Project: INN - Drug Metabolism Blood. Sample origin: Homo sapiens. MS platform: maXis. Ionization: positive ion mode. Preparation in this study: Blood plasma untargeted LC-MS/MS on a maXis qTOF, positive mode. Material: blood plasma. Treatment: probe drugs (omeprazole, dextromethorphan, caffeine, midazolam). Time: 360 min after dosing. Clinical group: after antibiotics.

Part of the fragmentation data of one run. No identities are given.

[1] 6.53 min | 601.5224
1. 601.5260   999
2. 599.3405   97
3. 545.4359   111
4. 543.8207   100
5. 436.9213   95
6. 423.4747   106
7. 333.1256   114
8. 207.1154   109
9. 195.0953   103
10. 195.0017   95

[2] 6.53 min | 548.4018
1. 548.4030   999
2. 426.2947   291
3. 329.8766   241
4. 197.1257   254
5. 173.1281   200
6. 173.0981   223
7. 159.0803   277
8. 149.1231   213
9. 147.1179   195
10. 133.1003   241

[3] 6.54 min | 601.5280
1. 601.5286   999
2. 581.2836   88
3. 567.4907   88
4. 563.0269   122
5. 486.8318   78
6. 483.3813   101
7. 141.1074   85
8. 134.1055   93
9. 132.9900   85
10. 96.9225   104

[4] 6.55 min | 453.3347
1. 453.3347   999
2. 451.3280   374
3. 451.2020   117
4. 310.3132   120
5. 287.1707   159
6. 265.0665   123
7. 223.8830   126
8. 187.9853   144
9. 187.0352   700
10. 140.9085   144

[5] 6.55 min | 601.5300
1. 601.5264   999
2. 503.1667   110
3. 487.2239   127
4. 382.8992   107
5. 254.1446   116
6. 226.9488   133
7. 200.8611   119
8. 181.0843   142
9. 167.1401   96
10. 159.1136   127

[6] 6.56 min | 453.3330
1. 453.3329   905
2. 413.2728   49
3. 240.8493   45
4. 228.0649   54
5. 198.8576   45
6. 188.0422   67
7. 187.0376   999
8. 174.8824   72
9. 155.1478   51
10. 149.0578   45

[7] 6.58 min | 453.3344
1. 453.3365   999
2. 450.3484   40
3. 339.0386   34
4. 315.9074   36
5. 280.8823   41
6. 205.0482   37
7. 198.8651   44
8. 188.0385   65
9. 187.0378   793
10. 80.9458   50

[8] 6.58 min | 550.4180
1. 550.4230   999
2. 548.4046   510
3. 547.4305   710
4. 225.1640   479
5. 212.1581   479
6. 211.1519   510
7. 174.1371   570
8. 159.1159   460
9. 143.0854   649
10. 107.0882   490

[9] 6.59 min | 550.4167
1. 550.4186   999
2. 548.4049   248
3. 458.3583   559
4. 250.1715   192
5. 225.1674   236
6. 207.1206   204
7. 185.1381   174
8. 173.1354   204
9. 157.1026   204
10. 147.1194   168

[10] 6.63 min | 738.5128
1. 738.5145   130
2. 654.9631   137
3. 598.4894   260
4. 597.4914   999
5. 575.4222   133
6. 526.7755   147
7. 313.2740   291
8. 267.0058   133
9. 108.0890   127
10. 97.1020   140

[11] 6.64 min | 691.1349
1. 691.1407   999
2. 689.5289   132
3. 687.4500   125
4. 631.4941   115
5. 627.4431   108
6. 485.3558   108
7. 430.0541   120
8. 355.0701   115
9. 338.8667   96
10. 273.1046   103

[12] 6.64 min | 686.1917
1. 478.7678   463
2. 371.1027   445
3. 355.0731   427
4. 341.0172   418
5. 285.0103   382
6. 281.0508   409
7. 256.8266   518
8. 226.0489   436
9. 223.0681   999
10. 121.0262   382

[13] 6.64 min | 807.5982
1. 807.6066   103
2. 804.5407   71
3. 767.5321   50
4. 755.5031   58
5. 434.9086   52
6. 331.1061   57
7. 300.8301   55
8. 184.8908   98
9. 184.0728   999
10. 169.1013   50

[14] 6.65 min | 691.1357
1. 691.1369   999
2. 687.5978   133
3. 687.4374   267
4. 631.1692   166
5. 475.2113   120
6. 462.0694   130
7. 421.9548   127
8. 381.8006   120
9. 358.8190   163
10. 125.9824   137

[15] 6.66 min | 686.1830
1. 683.4441   999
2. 620.4783   547
3. 431.0913   416
4. 424.2056   428
5. 356.0696   868
6. 355.0697   785
7. 343.9499   452
8. 332.9243   500
9. 303.8973   416
10. 281.0639   833

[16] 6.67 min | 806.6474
1. 806.6450   209
2. 802.5439   80
3. 792.6761   154
4. 630.6306   103
5. 576.4572   81
6. 420.2809   71
7. 408.2966   90
8. 264.2727   76
9. 185.0807   101
10. 184.0751   999

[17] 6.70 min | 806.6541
1. 806.6437   413
2. 804.5306   120
3. 803.5717   145
4. 803.5165   131
5. 630.6256   245
6. 619.4558   165
7. 279.1191   114
8. 264.2666   382
9. 184.0739   999
10. 168.9990   114

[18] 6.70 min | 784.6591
1. 782.5808   155
2. 782.1906   234
3. 767.6543   202
4. 766.6553   378
5. 605.6005   338
6. 604.6047   397
7. 586.5812   149
8. 265.2733   280
9. 264.2665   533
10. 184.0751   999

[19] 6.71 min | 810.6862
1. 807.6482   380
2. 807.5704   518
3. 806.6345   235
4. 806.5753   218
5. 792.6772   185
6. 474.8407   160
7. 348.7972   123
8. 265.2923   125
9. 265.2695   173
10. 184.0741   999

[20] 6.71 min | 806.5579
1. 804.5451   166
2. 803.7249   101
3. 803.5518   153
4. 792.6813   150
5. 743.4633   194
6. 691.3768   104
7. 630.6036   119
8. 569.0969   104
9. 264.2680   179
10. 184.0742   999

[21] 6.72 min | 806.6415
1. 806.6507   317
2. 804.5532   77
3. 745.4828   65
4. 636.4492   60
5. 619.4814   60
6. 423.0862   69
7. 274.8896   79
8. 264.2701   121
9. 185.0800   54
10. 184.0738   999

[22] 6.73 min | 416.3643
1. 416.3654   999
2. 404.7860   54
3. 359.0074   56
4. 281.8395   49
5. 255.1404   50
6. 190.9090   52
7. 177.0903   67
8. 152.0824   46
9. 151.0762   342
10. 150.0686   79

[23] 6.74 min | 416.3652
1. 416.3648   999
2. 414.2983   39
3. 249.1948   40
4. 191.1085   71
5. 164.0824   34
6. 152.0798   62
7. 151.0768   294
8. 150.0671   107
9. 122.0730   36
10. 80.9501   157

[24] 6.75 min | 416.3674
1. 416.3619   999
2. 191.1093   62
3. 187.9964   72
4. 175.1469   57
5. 152.0772   68
6. 151.0767   403
7. 150.0654   79
8. 90.9794   108
9. 82.9469   51
10. 80.9492   65

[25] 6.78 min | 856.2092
1. 856.2119   999
2. 447.1232   362
3. 374.1017   197
4. 373.0968   158
5. 371.1004   193
6. 355.0641   185
7. 325.7938   158
8. 317.9790   181
9. 193.0857   197
10. 80.9507   177

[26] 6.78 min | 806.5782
1. 806.5780   318
2. 803.5515   71
3. 641.5020   115
4. 462.9771   62
5. 403.1928   71
6. 264.2702   138
7. 216.9343   62
8. 185.0790   205
9. 184.0736   999
10. 126.9415   57

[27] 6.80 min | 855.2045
1. 855.2040   999
2. 445.1227   163
3. 373.1091   233
4. 372.1040   192
5. 371.0986   152
6. 357.0694   87
7. 356.0743   94
8. 355.0703   159
9. 281.0543   100
10. 224.0714   89

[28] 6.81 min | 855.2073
1. 855.2042   999
2. 852.2469   73
3. 374.0964   57
4. 373.0997   76
5. 372.0993   105
6. 371.1037   194
7. 357.0727   140
8. 355.0663   67
9. 285.0087   69
10. 225.0697   66

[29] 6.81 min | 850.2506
1. 445.1187   302
2. 429.0876   458
3. 372.1044   411
4. 371.1019   478
5. 359.0275   247
6. 355.0730   999
7. 341.0119   231
8. 299.0679   360
9. 281.0522   337
10. 223.0615   325

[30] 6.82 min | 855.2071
1. 855.2079   999
2. 446.1139   164
3. 375.0797   86
4. 373.1032   89
5. 372.1044   94
6. 371.0989   269
7. 360.0338   79
8. 355.0736   190
9. 299.0787   101
10. 286.0188   80

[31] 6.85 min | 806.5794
1. 806.5683   535
2. 804.5292   75
3. 793.6812   42
4. 745.4827   54
5. 641.5349   56
6. 573.0898   45
7. 514.5478   57
8. 511.9688   44
9. 198.0258   45
10. 184.0746   999

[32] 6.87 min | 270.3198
1. 270.3163   999
2. 254.2606   54
3. 254.1361   76
4. 230.2553   85
5. 213.1095   85
6. 212.2393   47
7. 186.2179   139
8. 171.1136   69

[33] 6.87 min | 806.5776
1. 806.5739   311
2. 804.5497   89
3. 667.4446   62
4. 439.9225   59
5. 325.2103   58
6. 262.2580   98
7. 247.0582   56
8. 216.9327   68
9. 185.0776   83
10. 184.0737   999

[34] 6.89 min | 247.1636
1. 206.1409   43
2. 189.1125   53
3. 165.1136   64
4. 129.9897   68
5. 126.1462   45
6. 126.0918   56
7. 125.0909   106
8. 124.0872   999

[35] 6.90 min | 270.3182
1. 270.3164   999
2. 254.2462   131
3. 211.1293   81
4. 207.1392   61
5. 186.2166   47
6. 180.7972   89
7. 116.9741   75
8. 80.9500   70

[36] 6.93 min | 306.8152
1. 305.2630   118
2. 305.1590   999
3. 305.1263   102
4. 240.0011   124
5. 222.9742   118
6. 214.8926   118
7. 149.0588   93
8. 140.9066   124
9. 138.9065   90
10. 80.9492   360

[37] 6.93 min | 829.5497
1. 829.5465   999
2. 769.4645   309
3. 688.5261   243
4. 685.7924   381
5. 646.4791   401
6. 645.4763   401
7. 321.1606   302
8. 208.8846   296
9. 184.0744   375
10. 119.0863   316

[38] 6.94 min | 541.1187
1. 541.1180   999
2. 539.3318   48
3. 539.2654   49
4. 505.1041   57
5. 315.8909   49
6. 301.9750   54
7. 216.9202   72
8. 200.9490   52
9. 158.9640   72
10. 148.9369   60

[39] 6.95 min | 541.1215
1. 541.1224   999
2. 539.2838   69
3. 538.5154   50
4. 416.1949   50
5. 359.1694   53
6. 353.0404   53
7. 226.9486   52
8. 218.9264   57
9. 187.0986   53
10. 177.1615   66

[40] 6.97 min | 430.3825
1. 430.3797   999
2. 388.1549   32
3. 206.1214   53
4. 205.1223   97
5. 177.0955   64
6. 166.0944   48
7. 165.0918   434
8. 164.0852   114
9. 163.1104   55
10. 109.1026   47

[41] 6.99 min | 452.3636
1. 452.3597   999
2. 450.1920   108
3. 390.9852   111
4. 303.2404   101
5. 188.0416   168
6. 187.1304   124
7. 187.0320   181
8. 166.1236   184
9. 121.1062   133
10. 109.1026   98

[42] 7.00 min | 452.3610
1. 452.3614   999
2. 450.3520   90
3. 450.3221   79
4. 450.2126   79
5. 353.2093   76
6. 341.7936   87
7. 253.0993   150
8. 227.0080   84
9. 187.0329   109
10. 123.1196   112

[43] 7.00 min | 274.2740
1. 274.2737   999
2. 272.2515   55
3. 256.2648   116
4. 255.2554   78
5. 254.2477   55
6. 245.1526   50
7. 230.2469   71
8. 198.1010   45
9. 133.9314   45

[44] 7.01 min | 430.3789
1. 430.3810   999
2. 275.1984   20
3. 219.1373   32
4. 205.1219   55
5. 191.1070   56
6. 177.0894   26
7. 166.0956   59
8. 165.0915   404
9. 164.0831   94
10. 163.1093   48

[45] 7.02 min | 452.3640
1. 452.3606   999
2. 450.3126   225
3. 412.1734   103
4. 367.1418   70
5. 365.2243   88
6. 270.3240   85
7. 246.1980   94
8. 219.0044   88
9. 194.1240   85
10. 90.9804   103

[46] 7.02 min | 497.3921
1. 497.3898   999
2. 455.3758   103
3. 437.5249   106
4. 382.3554   109
5. 371.8181   97
6. 363.1634   127
7. 355.4274   103
8. 223.1165   115
9. 180.9628   91
10. 123.0418   115

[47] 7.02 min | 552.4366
1. 550.6257   999
2. 550.4141   95
3. 404.2808   57
4. 387.7619   56
5. 354.3246   56
6. 329.2256   46
7. 313.1892   51
8. 298.3413   83
9. 196.1214   55
10. 136.0230   52

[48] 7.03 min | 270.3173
1. 270.3155   999
2. 213.9722   84
3. 186.2195   118
4. 170.1149   89
5. 153.1098   62
6. 149.1121   106

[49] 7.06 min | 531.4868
1. 531.4831   999
2. 494.2012   36
3. 464.9781   32
4. 456.2256   30
5. 347.1964   33
6. 310.9960   42
7. 243.9394   31
8. 226.9514   39
9. 107.9669   35
10. 80.9518   60

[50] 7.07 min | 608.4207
1. 608.4166   999
2. 605.5137   81
3. 591.2965   77
4. 440.9012   81
5. 305.3164   77
6. 206.8930   77
7. 196.1081   74
8. 184.9876   110
9. 139.0804   95
10. 101.0707   86

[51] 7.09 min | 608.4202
1. 608.4230   999
2. 606.4347   47
3. 605.4974   55
4. 605.4562   55
5. 605.4144   63
6. 304.0363   47
7. 295.1275   49
8. 223.0558   45
9. 180.9980   48
10. 143.0842   72

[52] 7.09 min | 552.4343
1. 552.4379   94
2. 550.6297   999
3. 549.4548   54
4. 462.3679   51
5. 460.3692   196
6. 216.9227   85
7. 214.9172   50
8. 120.0882   49
9. 107.0834   54
10. 96.9223   61

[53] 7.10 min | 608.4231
1. 608.4169   999
2. 605.4497   107
3. 586.3258   57
4. 585.5551   52
5. 439.2206   77
6. 295.0732   69
7. 216.9075   54
8. 215.1351   51
9. 179.0685   72
10. 164.9251   61

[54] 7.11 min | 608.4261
1. 605.5098   707
2. 605.3976   922
3. 591.5073   692
4. 453.3899   600
5. 367.0618   615
6. 294.9419   999
7. 216.9223   907
8. 201.0220   569
9. 196.8691   646
10. 156.0642   569

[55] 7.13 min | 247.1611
1. 202.0948   44
2. 165.1161   67
3. 130.0405   61
4. 125.0906   152
5. 124.0882   999
6. 80.9505   55
7. 80.9360   44

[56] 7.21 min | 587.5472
1. 587.5526   999
2. 430.0319   123
3. 421.9204   120
4. 419.3473   129
5. 330.9639   156
6. 294.9389   156
7. 284.9200   226
8. 226.9464   143
9. 216.9372   133
10. 80.9506   166

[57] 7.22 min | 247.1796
1. 206.1372   97
2. 190.0431   42
3. 124.0881   999
4. 80.9503   74

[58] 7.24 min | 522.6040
1. 336.9813   703
2. 330.8579   999
3. 286.9929   777
4. 264.2665   832
5. 218.9099   666
6. 216.8654   610
7. 208.8878   666
8. 175.0366   629
9. 138.9091   555
10. 90.9793   592

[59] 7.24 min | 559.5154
1. 559.5189   999
2. 355.9748   77
3. 342.7722   91
4. 309.9991   104
5. 307.0228   79
6. 272.0129   104
7. 266.8544   77
8. 231.0334   102
9. 216.9232   340
10. 196.8676   125

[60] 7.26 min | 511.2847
1. 511.2816   148
2. 470.9958   164
3. 358.2669   132
4. 284.3199   125
5. 241.2155   157
6. 237.1207   116
7. 226.9547   116
8. 216.9312   161
9. 142.9414   999
10. 135.0027   116

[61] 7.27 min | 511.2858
1. 511.2865   104
2. 509.5859   112
3. 508.5873   166
4. 342.8713   96
5. 314.9645   93
6. 312.7801   107
7. 282.2788   144
8. 216.9229   91
9. 176.0724   115
10. 142.9391   999

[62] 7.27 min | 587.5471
1. 587.5480   999
2. 584.4636   118
3. 422.8287   168
4. 397.2524   103
5. 327.0861   97
6. 296.2938   110
7. 266.8785   95
8. 233.9462   118
9. 206.8935   116
10. 80.9500   179

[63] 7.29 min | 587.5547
1. 587.5485   999
2. 516.1802   80
3. 365.4075   80
4. 351.8429   82
5. 342.9423   82
6. 336.8371   100
7. 326.9179   98
8. 299.1357   112
9. 238.9559   84
10. 180.8977   74

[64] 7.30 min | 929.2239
1. 929.2219   999
2. 879.7454   118
3. 431.0841   174
4. 429.0823   123
5. 416.0386   115
6. 373.0994   278
7. 371.0979   174
8. 356.0693   128
9. 355.0691   158
10. 299.0578   112

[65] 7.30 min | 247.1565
1. 181.9813   45
2. 148.0879   130
3. 125.0913   113
4. 124.0876   999

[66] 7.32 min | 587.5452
1. 587.5491   999
2. 486.9097   59
3. 380.9469   67
4. 377.1939   59
5. 313.0246   67
6. 300.7596   70
7. 237.0322   68
8. 226.9513   67
9. 196.8703   85
10. 184.8920   74

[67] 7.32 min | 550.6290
1. 550.6249   999
2. 547.2756   75
3. 512.2851   85
4. 511.2854   97
5. 491.3967   91
6. 302.8743   73
7. 280.9170   83
8. 209.0747   77
9. 190.9938   71
10. 165.1245   79

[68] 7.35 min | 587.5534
1. 587.5574   999
2. 363.2948   55
3. 354.8976   91
4. 336.8775   68
5. 216.9295   91
6. 208.9086   70
7. 170.0862   56
8. 165.0993   86
9. 142.9409   93
10. 80.9502   133

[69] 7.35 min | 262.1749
1. 220.1780   485
2. 218.7519   848
3. 179.1116   999
4. 162.0963   545
5. 127.0576   999
